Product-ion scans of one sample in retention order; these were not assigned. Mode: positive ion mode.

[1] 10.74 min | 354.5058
95.1209 (98), 121.1462 (96), 123.1575 (80), 136.1429 (30), 137.1784 (65), 147.1667 (89), 185.1853 (70), 187.2186 (91), 189.0588 (80), 191.1308 (91), 197.0427 (57), 205.1233 (78), 214.2394 (80), 232.7594 (76), 233.2364 (48), 237.1528 (76), 284.2220 (61), 287.1523 (80), 295.3079 (87), 297.2574 (76), 310.8869 (74), 312.2642 (78), 314.7241 (37), 321.2943 (100), 352.0155 (98), 352.3181 (98), 352.3704 (67)

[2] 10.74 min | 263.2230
92.0707 (42), 124.1164 (16), 129.0022 (33), 134.0100 (34), 187.9520 (25), 219.9376 (48), 229.9339 (100), 239.9317 (34), 248.2259 (25)

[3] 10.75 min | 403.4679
99.1184 (49), 114.1338 (52), 131.1361 (70), 135.1299 (58), 137.1457 (64), 147.1228 (64), 179.1361 (75), 197.1880 (53), 199.0932 (56), 203.0503 (51), 205.2088 (73), 221.1614 (60), 223.1759 (60), 225.1637 (52), 249.2067 (55), 250.2679 (63), 251.2103 (56), 264.3116 (77), 268.2939 (53), 282.2656 (60), 287.2486 (56), 291.2176 (66), 303.2553 (52), 313.3062 (84), 317.3320 (52), 321.2943 (55), 331.3619 (60), 344.3311 (53), 345.2551 (62), 345.2810 (58), 357.3159 (58), 361.3646 (60), 385.3729 (55), 386.4091 (56), 401.3784 (100), 401.4524 (95)

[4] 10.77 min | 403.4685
123.0877 (50), 133.1592 (55), 156.1720 (36), 161.1942 (32), 191.1369 (32), 192.0461 (32), 193.1538 (39), 200.1203 (56), 205.1952 (33), 209.1546 (35), 209.2035 (31), 243.2027 (39), 249.2023 (35), 249.2432 (56), 255.2591 (41), 265.2355 (35), 275.2330 (48), 277.2328 (44), 286.2197 (34), 300.3308 (42), 313.3125 (35), 317.3188 (38), 329.2828 (31), 329.3226 (44), 331.3702 (32), 333.3224 (36), 335.1529 (40), 345.3339 (36), 346.3074 (51), 347.2785 (38), 347.3268 (42), 361.3325 (36), 385.3819 (34), 401.3612 (33), 401.4017 (49), 403.4728 (100)

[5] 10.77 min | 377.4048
109.1438 (33), 122.1554 (43), 123.0303 (30), 124.0946 (24), 149.1899 (27), 152.1266 (31), 163.1460 (33), 165.1530 (28), 171.1825 (28), 176.0158 (32), 187.2219 (37), 193.1538 (28), 208.1885 (22), 209.1546 (28), 221.1976 (33), 241.1243 (22), 261.2567 (27), 262.2518 (27), 280.3202 (30), 291.3238 (31), 305.2804 (28), 317.2549 (25), 317.2939 (38), 317.3684 (22), 319.2221 (33), 319.3202 (33), 321.2596 (29), 321.3345 (27), 332.3892 (25), 359.2857 (30), 359.3835 (31), 362.3463 (26), 374.6572 (28), 375.3420 (35), 375.3833 (100), 375.4551 (35)

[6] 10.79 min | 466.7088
86.0871 (81), 91.0032 (59), 109.1357 (75), 137.1039 (67), 159.0178 (70), 205.1137 (70), 211.1657 (86), 222.2062 (60), 236.1683 (78), 237.1818 (65), 237.2401 (67), 238.2037 (59), 255.2372 (62), 268.1122 (59), 273.2700 (62), 275.2643 (59), 285.1933 (70), 313.2782 (76), 317.2471 (62), 329.2746 (64), 336.3036 (64), 337.2686 (79), 347.3332 (76), 348.3760 (76), 351.2947 (57), 352.3662 (57), 396.3943 (75), 401.3794 (59), 405.3089 (65), 405.3856 (62), 406.4678 (75), 432.4321 (62), 463.4497 (75), 464.4641 (100), 464.5585 (64)

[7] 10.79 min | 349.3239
95.1197 (72), 169.1822 (64), 179.1713 (51), 179.1953 (57), 193.1828 (87), 208.1724 (26), 215.1102 (9), 217.0119 (66), 217.2055 (70), 223.1864 (62), 228.9142 (89), 231.2117 (45), 233.1983 (74), 237.2155 (64), 241.2423 (11), 242.2760 (100), 267.2786 (55), 277.2393 (68), 282.3165 (45), 287.2677 (45), 290.2984 (70), 291.2521 (96), 293.2836 (72), 303.2765 (49), 305.3107 (72), 306.2405 (51), 310.7328 (9), 315.2472 (45), 326.0571 (66), 329.2782 (79), 335.2902 (51), 347.3203 (79), 347.3412 (68), 347.3803 (57)

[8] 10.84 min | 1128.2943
227.0493 (30), 333.3303 (17), 375.4374 (14), 379.0716 (14), 393.2583 (16), 396.4186 (13), 403.3845 (15), 431.0982 (13), 445.4396 (14), 450.4120 (13), 463.4917 (16), 467.7396 (13), 477.4367 (13), 481.4357 (16), 484.4386 (14), 495.7916 (15), 499.1259 (19), 503.3087 (13), 526.6655 (14), 535.6432 (19), 543.6705 (12), 549.3149 (14), 559.2028 (13), 559.7206 (15), 565.4476 (16), 572.2412 (15), 573.6966 (16), 575.6773 (100), 576.6794 (73), 576.7389 (14), 587.0444 (13), 592.6426 (13), 635.1523 (13), 720.2022 (15), 771.1938 (15), 789.1608 (14)

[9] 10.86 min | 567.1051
109.1085 (14), 137.1116 (14), 139.8474 (18), 141.1475 (13), 148.1735 (13), 151.0953 (16), 159.0281 (36), 181.1207 (60), 193.1659 (13), 199.1405 (53), 199.1681 (14), 201.2014 (13), 227.0403 (100), 228.0423 (15), 238.2478 (13), 247.2253 (13), 272.2301 (13), 278.2434 (13), 280.3225 (13), 293.2285 (14), 410.2999 (14), 452.6593 (14), 467.5611 (14), 471.3120 (15), 501.6851 (15), 520.7955 (24), 532.7405 (17), 563.5889 (17), 563.8252 (14), 564.6189 (59), 564.8249 (29), 565.5721 (20)

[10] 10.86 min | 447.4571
107.0825 (27), 121.1085 (24), 121.1501 (24), 123.0858 (28), 175.1384 (27), 179.0550 (30), 181.1584 (49), 189.0714 (33), 213.1939 (27), 221.2022 (24), 235.2221 (31), 245.2139 (26), 259.1199 (29), 263.2444 (29), 276.2284 (26), 277.2549 (25), 277.9148 (25), 317.2010 (26), 328.2680 (25), 336.3778 (24), 345.3482 (29), 363.3811 (35), 376.4236 (25), 379.3915 (27), 381.3286 (26), 383.4305 (36), 385.4561 (26), 387.3965 (33), 388.3573 (29), 389.3700 (31), 391.3415 (30), 399.3987 (26), 406.3903 (29), 429.4564 (24), 445.4649 (56), 445.5370 (100)

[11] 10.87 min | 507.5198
74.0630 (11), 109.1397 (11), 125.1503 (12), 135.1700 (14), 163.1416 (14), 181.2281 (10), 189.2383 (12), 193.1632 (11), 207.0712 (11), 207.2259 (11), 217.2030 (11), 235.1761 (11), 256.0217 (10), 277.2847 (11), 292.2408 (12), 293.2693 (11), 295.3284 (13), 348.3620 (11), 378.4151 (11), 437.4628 (10), 446.5311 (10), 448.4427 (10), 449.4128 (12), 465.6981 (11), 492.7403 (24), 504.6100 (11), 505.4882 (12), 505.5318 (100)

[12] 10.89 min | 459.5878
113.1004 (38), 123.0828 (62), 136.1032 (42), 147.1202 (41), 152.1014 (40), 165.1497 (36), 209.1652 (35), 215.1669 (36), 218.1815 (35), 223.8839 (36), 237.2113 (41), 251.2194 (44), 256.2129 (44), 275.2268 (43), 277.2382 (44), 291.2219 (65), 291.2579 (44), 307.3065 (45), 317.3181 (38), 335.2680 (36), 335.6763 (39), 344.2974 (35), 347.3071 (45), 359.3124 (46), 365.2681 (35), 373.4121 (36), 377.3341 (38), 389.3960 (64), 397.3903 (50), 398.3670 (37), 401.3659 (40), 401.4080 (35), 401.7431 (47), 443.5265 (100), 457.4658 (53), 457.5028 (72)

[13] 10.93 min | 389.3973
92.0954 (7), 105.9992 (9), 123.0828 (9), 129.1400 (7), 140.1007 (8), 149.0775 (9), 175.1394 (6), 179.0564 (6), 187.1530 (7), 189.0531 (6), 190.1631 (6), 194.1861 (7), 209.0990 (6), 221.2351 (6), 247.2976 (7), 255.2389 (6), 256.1396 (7), 259.2006 (8), 261.2105 (6), 261.2459 (13), 263.2218 (7), 287.2498 (7), 297.2639 (7), 305.3556 (7), 319.2670 (8), 320.2600 (7), 321.9007 (7), 325.3849 (6), 329.3139 (6), 331.3161 (7), 333.3306 (9), 341.3123 (9), 361.3716 (8), 387.3482 (8), 387.3917 (7), 389.3971 (100)

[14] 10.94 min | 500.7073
95.1208 (12), 109.0996 (15), 119.1291 (12), 135.0533 (11), 135.1690 (14), 159.0220 (97), 163.1707 (16), 173.0803 (15), 176.0230 (11), 184.9539 (11), 208.1847 (11), 227.0337 (62), 237.2721 (15), 266.2759 (11), 273.2688 (11), 278.0408 (11), 291.2647 (11), 313.2740 (12), 317.3138 (11), 333.2919 (12), 373.4198 (11), 422.8183 (11), 442.5082 (20), 497.5399 (11), 497.7637 (65), 497.8250 (13), 498.6696 (11), 500.7051 (100)

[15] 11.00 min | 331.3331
88.0873 (4), 96.0516 (10), 119.1231 (15), 134.1416 (13), 135.1232 (13), 146.1132 (19), 161.1913 (13), 164.1284 (18), 187.1641 (16), 194.1557 (16), 196.1522 (16), 215.2133 (10), 237.2259 (14), 252.8497 (13), 255.2449 (12), 263.2473 (15), 273.2058 (13), 287.2931 (16), 313.2486 (17), 314.2640 (11), 329.2696 (10), 329.3136 (13), 331.3296 (100)

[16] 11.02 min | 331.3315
91.0864 (16), 111.1219 (12), 119.1230 (15), 121.1454 (11), 127.1216 (14), 130.0331 (14), 153.9113 (11), 162.1402 (14), 171.1611 (13), 176.1631 (8), 178.1022 (12), 185.1814 (13), 218.9641 (9), 228.2079 (14), 232.1154 (16), 240.1718 (12), 272.2327 (10), 273.2517 (5), 283.2586 (8), 328.9950 (13), 331.3279 (100)

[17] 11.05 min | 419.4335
109.1097 (27), 123.0870 (16), 133.1493 (18), 138.1613 (19), 149.1528 (19), 159.0289 (36), 160.1843 (19), 191.2409 (18), 205.1634 (20), 214.1348 (16), 230.2672 (16), 235.2297 (19), 237.1931 (20), 239.1807 (20), 253.9028 (16), 261.2051 (24), 277.2857 (16), 293.2953 (18), 305.3083 (25), 310.1443 (16), 322.7993 (19), 347.3123 (18), 349.3109 (17), 357.3589 (16), 359.3446 (17), 359.4014 (16), 360.3510 (19), 361.3659 (17), 372.3150 (19), 398.1470 (16), 402.4680 (18), 404.4311 (16), 417.4192 (31), 417.4314 (31), 417.4641 (27), 419.4384 (100)

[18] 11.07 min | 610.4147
135.0591 (9), 147.1245 (13), 149.1022 (16), 150.0976 (20), 167.1193 (8), 201.0291 (14), 204.8900 (8), 221.1710 (34), 222.1665 (15), 227.0371 (11), 237.1658 (10), 239.1888 (29), 240.1903 (11), 249.2054 (8), 267.1039 (9), 268.0980 (12), 281.1599 (15), 282.1619 (8), 285.1192 (20), 287.1118 (9), 299.1806 (23), 300.1780 (10), 327.0917 (8), 329.3484 (8), 355.2081 (100), 356.2079 (26), 357.2064 (38), 373.2359 (10), 401.1454 (11), 415.1972 (12), 417.1959 (11), 419.1678 (18), 421.1718 (14), 490.2517 (10), 491.2415 (11), 515.6926 (8)

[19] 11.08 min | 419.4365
107.1229 (49), 124.0873 (42), 124.1294 (42), 157.1257 (42), 159.0222 (44), 169.1645 (46), 186.9983 (39), 193.1562 (71), 195.0447 (44), 197.1939 (44), 224.0307 (41), 261.2568 (41), 265.2809 (41), 275.2508 (44), 279.2383 (42), 283.2105 (43), 293.2457 (75), 295.2373 (40), 303.3398 (41), 307.2455 (45), 317.3401 (43), 320.3652 (40), 321.3921 (50), 351.2912 (70), 360.3994 (70), 361.3021 (40), 371.3366 (41), 372.3788 (47), 373.4031 (45), 375.3981 (40), 401.4594 (100), 416.4660 (47), 417.3776 (85), 417.4213 (77), 417.4647 (90), 417.4814 (72)

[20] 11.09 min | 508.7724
183.1284 (1), 225.0436 (2), 229.1921 (1), 244.9737 (2), 279.2594 (1), 291.3351 (2), 292.2770 (1), 295.2949 (2), 301.1846 (2), 307.0089 (2), 307.2252 (1), 308.0910 (2), 347.3572 (1), 359.3863 (1), 370.2823 (2), 408.1136 (1), 419.3787 (2), 474.8955 (2), 485.6787 (2), 492.7374 (2), 505.5195 (3), 506.5204 (3), 506.7491 (5), 506.9491 (1), 508.7659 (100)

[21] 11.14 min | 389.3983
73.9338 (10), 124.0093 (7), 143.0965 (8), 151.1549 (8), 179.1714 (9), 193.1555 (8), 214.0731 (9), 219.2383 (9), 220.9658 (8), 227.2111 (7), 245.2455 (8), 257.2143 (8), 261.2141 (10), 261.2485 (10), 274.2737 (8), 292.3125 (8), 295.3423 (8), 303.3630 (8), 320.9487 (10), 321.2521 (9), 321.2840 (7), 325.3246 (8), 329.2895 (10), 329.3437 (7), 329.3978 (8), 331.3112 (17), 333.3074 (9), 334.3802 (7), 335.2799 (8), 346.6700 (10), 347.3782 (8), 351.3554 (7), 379.9227 (9), 387.3982 (14), 387.4329 (9), 389.4022 (100)

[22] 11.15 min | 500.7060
91.0143 (6), 122.9630 (7), 159.0243 (48), 161.0239 (6), 164.1482 (7), 171.1606 (8), 179.1740 (8), 205.1686 (8), 221.1873 (7), 227.0392 (53), 232.1613 (7), 278.2869 (8), 279.2640 (7), 296.1947 (8), 311.2523 (7), 328.3041 (7), 346.3069 (7), 350.3972 (8), 358.3897 (6), 375.2272 (6), 412.4554 (7), 429.4312 (8), 431.4312 (7), 435.3997 (7), 436.3930 (7), 443.5323 (9), 456.3761 (7), 483.5410 (7), 483.5804 (8), 497.7596 (21), 497.7732 (16), 498.4911 (8), 498.7558 (14), 500.7133 (100)

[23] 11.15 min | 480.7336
109.1344 (9), 111.1187 (8), 121.1072 (10), 123.0923 (12), 123.1257 (13), 123.1618 (10), 127.0848 (8), 139.1289 (13), 141.1034 (9), 176.2179 (9), 181.1511 (10), 185.1920 (12), 186.1602 (9), 195.1747 (9), 209.1939 (9), 221.2381 (9), 251.2323 (10), 252.2303 (9), 258.2916 (9), 275.1645 (10), 275.1942 (10), 275.2646 (13), 280.1962 (9), 297.2027 (10), 322.3302 (8), 333.3910 (9), 345.2150 (11), 349.2951 (8), 363.3431 (11), 373.3403 (11), 395.4419 (8), 403.4060 (12), 411.3768 (8), 454.5324 (9), 478.4422 (11), 480.7361 (100)

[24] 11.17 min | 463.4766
111.0781 (53), 122.0742 (68), 124.0881 (57), 124.1635 (51), 139.1348 (68), 177.1556 (57), 191.1420 (57), 193.1506 (51), 213.1716 (52), 245.2112 (68), 249.1983 (61), 261.2525 (54), 263.2284 (51), 269.2007 (52), 279.2950 (62), 289.2503 (60), 291.3295 (58), 309.2880 (51), 317.3207 (57), 329.2197 (51), 330.2064 (56), 331.3432 (53), 346.3906 (70), 375.3102 (58), 375.3487 (60), 375.4297 (62), 378.4595 (58), 390.4025 (70), 407.4998 (54), 426.6611 (54), 429.4284 (57), 431.4354 (67), 443.5085 (86), 444.1794 (58), 461.4294 (100), 461.4891 (81)

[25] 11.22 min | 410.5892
98.1365 (59), 123.0866 (60), 123.1187 (67), 123.1562 (57), 144.1493 (55), 157.0835 (64), 161.1938 (74), 173.1329 (86), 179.1612 (57), 183.1879 (53), 187.2267 (60), 193.1531 (83), 193.1918 (59), 194.1673 (66), 195.1667 (57), 222.2102 (79), 223.1696 (60), 237.2411 (59), 259.2708 (88), 261.2070 (72), 273.1269 (69), 273.2487 (66), 274.1839 (72), 276.2940 (72), 294.8967 (64), 295.2528 (100), 310.3280 (60), 320.2878 (57), 343.3221 (76), 343.3553 (67), 355.3193 (62), 362.2792 (57), 362.3058 (93), 371.3139 (59), 393.0244 (59), 408.3507 (57)

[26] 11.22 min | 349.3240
103.0653 (65), 109.1335 (100), 109.9668 (51), 111.1199 (57), 119.1275 (46), 121.1346 (65), 123.1650 (43), 124.1190 (27), 133.1476 (49), 161.0675 (27), 164.2024 (36), 168.0351 (35), 181.1114 (39), 191.1334 (55), 191.1609 (47), 204.1891 (45), 209.1595 (36), 214.0877 (40), 215.9469 (12), 225.9256 (31), 235.2069 (37), 237.1953 (42), 245.2420 (43), 247.2410 (45), 261.2360 (31), 280.2352 (54), 289.2871 (52), 289.3108 (20), 289.8731 (22), 291.2608 (30), 293.1662 (42), 313.9572 (52), 347.2834 (39), 347.3244 (69), 347.4133 (27)

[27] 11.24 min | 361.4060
124.1314 (21), 147.1655 (16), 159.0186 (100), 163.1952 (13), 175.1252 (13), 205.1929 (22), 217.1227 (21), 221.1831 (15), 221.2275 (16), 227.0271 (33), 233.1947 (17), 235.1960 (14), 243.2307 (15), 260.1189 (18), 262.2355 (20), 265.2320 (14), 273.2039 (14), 274.2808 (19), 275.2541 (15), 275.3102 (19), 289.2714 (21), 291.2281 (21), 293.2834 (17), 295.2501 (15), 300.9825 (21), 301.2957 (17), 303.2594 (29), 304.1852 (14), 305.3214 (18), 306.3211 (15), 307.3385 (25), 312.7428 (14), 313.3203 (17), 317.8570 (17), 332.3517 (16), 359.3351 (16)

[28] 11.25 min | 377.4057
108.0065 (21), 116.8973 (29), 123.0802 (32), 123.8809 (21), 159.0141 (30), 174.9988 (21), 176.0217 (32), 181.1770 (21), 192.1764 (20), 201.1613 (23), 205.1706 (27), 233.2343 (32), 237.1997 (28), 253.2247 (26), 259.3073 (29), 262.2408 (30), 268.2814 (38), 277.2291 (23), 280.2965 (22), 281.2537 (21), 287.3484 (23), 289.3459 (24), 309.2642 (22), 310.2416 (28), 316.3896 (32), 317.3072 (23), 318.2759 (23), 318.3043 (31), 319.2959 (25), 320.2558 (26), 320.3068 (24), 329.3287 (28), 331.3836 (25), 335.3084 (23), 357.3419 (26), 375.3600 (100)

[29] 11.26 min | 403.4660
112.0823 (49), 123.0803 (52), 132.1448 (65), 135.0532 (63), 137.1380 (40), 161.0711 (43), 163.1644 (45), 165.1485 (44), 169.1008 (44), 177.1479 (56), 179.1257 (40), 197.1811 (49), 207.1184 (46), 211.1684 (39), 219.2122 (39), 221.1467 (53), 229.1898 (49), 234.2009 (48), 261.2359 (49), 278.2459 (48), 279.2229 (40), 289.2766 (45), 305.3370 (49), 308.3319 (40), 319.3401 (46), 331.3212 (100), 333.3991 (42), 343.3321 (57), 343.3763 (47), 347.3676 (45), 357.3846 (40), 359.4043 (66), 401.3414 (45), 401.3807 (42), 401.4287 (40)

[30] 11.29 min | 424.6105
98.0083 (58), 109.1354 (81), 123.0819 (66), 131.1337 (66), 137.1036 (71), 147.1949 (78), 148.0510 (58), 164.1327 (75), 177.1411 (71), 195.8780 (100), 196.1873 (78), 207.1995 (58), 209.1379 (64), 211.1288 (78), 213.1756 (76), 221.1980 (64), 225.1707 (64), 236.2319 (70), 237.1939 (71), 247.2141 (78), 254.2264 (75), 275.2571 (81), 287.2606 (66), 301.2341 (90), 305.3209 (70), 309.2357 (80), 343.4036 (68), 349.3195 (63), 355.3495 (88), 359.2285 (66), 361.3298 (90), 379.4625 (70), 422.4038 (68), 422.4479 (93)

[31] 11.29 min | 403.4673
121.1452 (48), 123.0781 (46), 163.1270 (38), 191.1240 (43), 195.1655 (32), 203.1765 (33), 204.2475 (33), 205.1654 (37), 208.1546 (34), 216.9938 (32), 221.1210 (44), 223.1264 (32), 223.1712 (32), 235.2235 (41), 247.2047 (36), 253.2245 (31), 255.2493 (36), 277.3112 (32), 279.1975 (31), 289.2473 (36), 290.2502 (32), 304.3027 (41), 313.2775 (34), 315.2853 (39), 319.3308 (37), 327.2291 (39), 331.3126 (100), 345.2772 (37), 345.3542 (36), 349.3790 (31), 361.3443 (33), 372.3310 (42), 377.6964 (53), 387.3468 (34), 401.3637 (49), 401.4423 (63)

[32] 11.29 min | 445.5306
117.0659 (44), 123.0852 (48), 137.1782 (50), 152.1257 (66), 159.0246 (61), 162.1497 (53), 165.1429 (76), 175.0097 (47), 181.1559 (48), 189.0466 (44), 193.1432 (56), 195.1321 (47), 217.1815 (47), 221.1891 (44), 237.2150 (47), 249.1920 (61), 265.2253 (45), 279.2242 (47), 286.2558 (53), 293.2411 (51), 297.2572 (64), 299.2234 (45), 308.2214 (44), 331.2778 (62), 331.3182 (47), 331.3684 (56), 333.2842 (48), 345.3095 (45), 378.2653 (47), 385.3414 (45), 386.3642 (55), 387.4174 (45), 401.4622 (48), 403.4188 (52), 443.4587 (70), 443.5018 (100)

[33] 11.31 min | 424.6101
109.1049 (71), 121.0277 (49), 135.1769 (62), 150.1397 (68), 181.1463 (78), 185.1952 (74), 190.1356 (65), 194.1447 (69), 203.1721 (57), 227.0338 (49), 237.2043 (57), 241.9209 (64), 251.1967 (56), 272.1897 (51), 273.1626 (57), 285.1777 (74), 289.2323 (44), 293.2371 (62), 309.2812 (69), 310.2921 (51), 317.2945 (65), 319.3506 (57), 345.3524 (56), 348.3811 (54), 355.2843 (99), 357.3244 (49), 358.3599 (49), 365.1972 (51), 366.3316 (47), 366.3887 (50), 389.3537 (49), 422.3484 (100), 422.4403 (50)

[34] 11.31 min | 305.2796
105.9860 (39), 109.1340 (36), 120.1382 (43), 123.0860 (27), 171.1718 (40), 173.1148 (34), 203.1693 (38), 210.1941 (45), 229.9251 (41), 287.2722 (31), 303.2751 (50), 305.2760 (100)

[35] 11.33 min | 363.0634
91.0033 (16), 113.0960 (16), 123.0825 (11), 123.1576 (11), 133.0249 (13), 146.8323 (12), 159.0156 (53), 161.0711 (11), 173.1365 (11), 207.1785 (11), 219.1974 (12), 227.0271 (44), 227.1633 (11), 247.2380 (10), 249.1854 (16), 249.2702 (11), 251.1926 (12), 251.2413 (11), 260.3070 (14), 273.2747 (10), 287.2995 (12), 289.1817 (11), 290.2659 (13), 292.2633 (12), 293.2032 (11), 301.2466 (10), 303.2559 (10), 304.2631 (13), 305.2847 (12), 307.2484 (11), 318.3484 (22), 322.2491 (10), 360.4087 (13), 361.2860 (29), 361.3549 (100), 361.3924 (81)

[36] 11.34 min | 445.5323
106.9831 (59), 123.0825 (33), 129.0966 (36), 156.1305 (30), 158.9737 (33), 159.0188 (67), 175.0836 (31), 179.1194 (36), 181.1310 (30), 189.0513 (29), 189.1498 (29), 203.1415 (30), 205.0724 (38), 225.2623 (30), 253.2329 (38), 255.2259 (44), 277.2706 (30), 315.2733 (35), 321.2494 (28), 329.2254 (28), 331.3122 (37), 375.3773 (30), 385.4319 (30), 387.3895 (32), 389.3668 (44), 389.4186 (31), 390.3949 (32), 391.4102 (39), 399.3629 (36), 399.3986 (33), 428.3947 (30), 442.4871 (30), 442.7467 (29), 443.3752 (39), 443.4441 (73), 443.4933 (100)

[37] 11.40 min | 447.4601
44.9147 (33), 108.0019 (34), 108.0846 (30), 109.1384 (31), 139.1607 (29), 159.1609 (28), 179.0532 (31), 180.1694 (40), 181.0227 (34), 181.0548 (34), 187.1038 (33), 187.9570 (39), 191.1990 (32), 219.2255 (31), 267.2100 (35), 275.2046 (34), 277.2291 (31), 319.2846 (32), 329.3028 (35), 333.3824 (29), 347.2912 (36), 360.3913 (31), 361.3972 (30), 363.6862 (34), 373.3051 (30), 389.3559 (37), 389.3863 (29), 391.3605 (43), 392.4244 (33), 399.3644 (55), 403.3625 (32), 417.4102 (38), 431.4320 (32), 445.4007 (38), 445.4218 (57), 445.5101 (100)

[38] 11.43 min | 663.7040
123.9803 (24), 125.0575 (29), 137.1002 (29), 191.1449 (29), 218.0049 (27), 227.0307 (89), 233.2538 (25), 235.2003 (26), 237.2309 (30), 291.2255 (44), 305.3394 (30), 307.2868 (25), 341.2430 (27), 363.0310 (25), 389.3993 (28), 393.2462 (25), 403.3038 (30), 419.4432 (27), 431.0548 (30), 432.4030 (29), 495.4358 (95), 496.4335 (30), 527.3212 (26), 551.5161 (100), 552.5173 (54), 552.6381 (25), 553.5018 (27), 601.5571 (31), 607.5926 (64), 617.7058 (48), 642.1736 (27), 645.8458 (26), 660.7059 (27), 661.5808 (39), 661.6343 (26), 661.9139 (31)

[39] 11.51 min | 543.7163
123.1626 (12), 175.1772 (11), 199.2065 (12), 219.2161 (12), 227.0356 (11), 233.2773 (14), 235.2270 (17), 274.1865 (10), 275.2059 (11), 279.2625 (10), 313.3543 (10), 343.3570 (12), 343.3853 (10), 344.3376 (10), 379.3821 (13), 443.5016 (11), 459.5391 (11), 487.5064 (11), 524.7605 (10), 539.8924 (15), 540.7874 (10), 541.4383 (11), 541.4938 (11), 541.5356 (10), 541.6319 (19), 541.7064 (36), 543.7241 (100)

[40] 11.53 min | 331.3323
103.9909 (13), 105.1083 (11), 109.1440 (14), 119.1320 (13), 123.0880 (12), 123.1631 (12), 132.0089 (14), 132.1302 (20), 153.1499 (10), 163.1488 (10), 165.1508 (7), 178.1936 (13), 179.1648 (12), 197.9528 (11), 200.2066 (14), 202.9436 (7), 215.1709 (6), 218.2241 (19), 242.2543 (12), 244.7298 (2), 245.1971 (12), 252.8738 (10), 264.2321 (12), 273.2475 (15), 275.2579 (14), 314.2523 (11), 315.2698 (14), 321.0891 (10), 329.2474 (9), 329.2763 (8), 329.3124 (10), 331.3323 (100)

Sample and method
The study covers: Acropora, Porites
Mass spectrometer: maXis
Material: coral or algae tissue disc
Method: maXis qTOF positive mode
Transect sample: A
Extract: 70% methanol
Setting: Vostok island
Title: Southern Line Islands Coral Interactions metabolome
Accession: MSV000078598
